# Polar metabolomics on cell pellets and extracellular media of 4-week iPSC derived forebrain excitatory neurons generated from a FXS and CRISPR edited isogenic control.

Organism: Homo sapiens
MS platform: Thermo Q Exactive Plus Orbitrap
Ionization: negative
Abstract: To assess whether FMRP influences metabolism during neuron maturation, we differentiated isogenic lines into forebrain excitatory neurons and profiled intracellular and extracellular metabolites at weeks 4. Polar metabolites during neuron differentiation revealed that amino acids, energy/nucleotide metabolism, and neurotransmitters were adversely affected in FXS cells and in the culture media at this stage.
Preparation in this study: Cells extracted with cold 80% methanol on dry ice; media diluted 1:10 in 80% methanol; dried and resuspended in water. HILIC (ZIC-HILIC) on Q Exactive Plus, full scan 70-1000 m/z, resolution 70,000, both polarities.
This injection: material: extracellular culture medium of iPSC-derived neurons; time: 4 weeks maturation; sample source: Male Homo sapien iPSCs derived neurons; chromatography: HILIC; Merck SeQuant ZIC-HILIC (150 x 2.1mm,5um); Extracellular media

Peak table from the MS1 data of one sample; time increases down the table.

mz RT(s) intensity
153.066 729 5.7e5
180.957 729 1.5e5
83.024 731 4.7e5
228.932 731 1.7e5
166.054 734 4.2e5
145.051 735 5.6e5
131.035 735 4.1e5
122.035 735 4.0e5
130.040 735 3.2e5
157.051 735 2.8e5
133.051 735 2.8e5
171.067 735 2.7e5
159.067 735 2.6e5
175.062 735 2.3e5
90.008 735 2.2e5
74.992 735 1.7e5
160.051 735 1.6e5
187.062 735 1.5e5
173.046 735 1.5e5
119.024 735 1.5e5
116.024 735 1.3e5
74.023 738 3.7e5
83.024 740 1.1e6
91.029 740 5.3e5
136.051 740 3.3e5
107.024 740 2.0e5
125.035 740 1.7e5
114.018 740 1.1e5
131.035 741 2.0e5
116.927 742 5.5e5
154.946 745 6.4e5
209.009 745 1.6e5
165.019 745 1.1e5
143.107 747 4.2e5
78.958 747 2.7e5
91.039 747 2.7e5
320.063 748 1.3e5
237.124 750 4.0e5
151.117 750 1.1e5
203.088 751 1.4e5
319.064 751 4.1e5
109.040 753 6.7e5
76.969 753 6.4e5
101.023 753 4.9e5
265.057 753 2.1e5
313.186 754 6.5e5
121.028 754 3.7e5
185.090 754 3.3e5
98.023 754 3.0e5
95.979 754 3.0e5
170.996 754 1.5e5
291.056 754 1.4e5
294.179 754 1.2e5
243.081 754 1.1e5
221.155 756 1.3e5
117.928 758 2.8e5
91.029 758 2.5e5
195.905 760 4.0e5
272.884 760 2.7e5
192.911 760 1.3e5
109.040 761 4.7e5
143.107 761 4.3e5
114.933 761 1.6e5
154.947 766 5.5e5
75.007 767 3.6e5
87.044 767 3.3e5
142.050 767 2.2e5
126.055 767 1.7e5
74.023 769 3.6e5
84.008 769 2.5e5
143.107 770 4.2e5
78.958 770 2.3e5
232.925 771 2.1e5
133.013 773 1.9e5
126.055 773 1.7e5
154.946 774 5.8e5
95.979 776 3.3e5
75.007 779 3.1e5
98.023 779 2.9e5
74.023 780 4.0e5
95.979 780 3.2e5
173.957 780 2.3e5
174.954 782 1.5e5
293.064 783 1.6e5
369.198 783 4.3e5
195.086 785 6.5e5
179.124 785 2.0e5
154.946 786 6.2e5
178.059 786 2.6e5
301.051 786 1.5e5
156.077 786 1.2e5
143.107 787 4.3e5
235.079 787 2.6e5
91.029 787 1.5e5
87.044 789 3.6e5
74.023 790 4.1e5
109.040 798 3.7e5
78.958 799 2.0e5
76.969 800 5.3e5
87.044 800 2.8e5
121.040 800 2.2e5
109.040 802 4.2e5
74.992 802 1.6e5
91.029 803 2.1e5
112.936 805 2.0e5
136.050 809 1.7e5
136.051 814 3.9e5
166.054 819 4.2e5
119.024 819 2.0e5
196.062 819 1.2e5
132.056 821 1.1e6
145.051 821 1.0e6
91.029 821 7.9e5
131.035 821 6.7e5
122.035 821 6.4e5
148.051 821 6.4e5
136.051 821 5.1e5
118.040 821 5.0e5
163.062 821 4.9e5
92.024 821 4.9e5
134.035 821 4.9e5
157.051 821 4.7e5
121.051 821 4.7e5
120.056 821 4.7e5
130.040 821 4.6e5
159.067 821 4.4e5
133.051 821 4.2e5
105.045 821 4.1e5
171.067 821 4.1e5
150.066 821 3.6e5
175.062 821 3.5e5
90.009 821 3.3e5
108.019 821 3.0e5
162.067 821 2.8e5
147.067 821 2.6e5
93.008 821 2.6e5
186.078 821 2.6e5
189.078 821 2.5e5
187.062 821 2.5e5
202.073 821 2.2e5
149.046 821 2.2e5
144.056 821 2.1e5
160.051 821 2.1e5
172.062 821 2.1e5
198.078 821 2.1e5
173.046 821 2.0e5
116.024 821 1.9e5
146.035 821 1.9e5
177.078 821 1.8e5
146.071 821 1.7e5
138.066 821 1.6e5
216.089 821 1.6e5
152.046 821 1.6e5
190.073 821 1.5e5
214.073 821 1.5e5
201.078 821 1.5e5
164.046 821 1.4e5
123.019 821 1.4e5
184.062 821 1.3e5
150.030 821 1.3e5
114.019 821 1.3e5
228.089 821 1.3e5
108.056 821 1.3e5
178.062 821 1.3e5
174.067 821 1.2e5
210.078 821 1.1e5
138.030 821 1.1e5
75.007 830 3.4e5
74.992 832 1.9e5
115.075 835 5.5e5
136.051 840 5.1e5
107.024 840 3.2e5
124.051 840 3.1e5
107.043 840 2.3e5
173.083 840 1.6e5
166.061 840 1.3e5
135.030 840 1.1e5
136.051 846 4.3e5
136.051 864 2.7e5
114.018 867 1.4e5
91.029 869 7.9e5
131.035 869 5.2e5
110.035 869 3.0e5
125.035 869 2.7e5
93.008 869 2.5e5
134.071 869 1.3e5
180.957 872 2.1e5
156.942 872 1.1e5
136.051 873 2.8e5
140.965 880 1.2e5
114.018 889 1.3e5
210.078 889 1.3e5
122.035 899 5.1e5
136.051 899 4.9e5
166.054 902 4.9e5
131.035 905 3.9e5
115.075 912 6.4e5
129.055 912 4.3e5
136.051 912 3.4e5
131.035 912 3.1e5
114.018 912 1.1e5
406.903 920 1.3e5
91.021 921 3.4e5
136.051 923 3.4e5
131.035 923 2.8e5
129.091 926 3.1e5
83.024 930 5.8e5
131.035 930 2.9e5
83.024 936 6.7e5
166.053 936 4.6e5
131.035 936 2.0e5
129.055 937 4.6e5
328.926 939 1.3e5
83.024 942 8.4e5
101.023 942 3.6e5
131.035 942 2.7e5
115.075 944 6.2e5
121.028 944 4.7e5
131.035 949 3.5e5
166.053 950 4.4e5
246.930 952 1.4e5
83.024 953 9.6e5
131.035 953 4.2e5
172.062 953 1.8e5
115.075 956 6.0e5
100.984 962 4.0e5
131.035 965 2.4e5
121.028 966 4.2e5
131.035 971 1.3e5
195.905 978 5.3e5
192.911 978 1.9e5
131.035 979 5.2e5
136.051 979 5.2e5
272.884 979 3.2e5
244.906 979 1.2e5
184.062 979 1.2e5
188.057 979 1.1e5
196.903 981 1.3e5
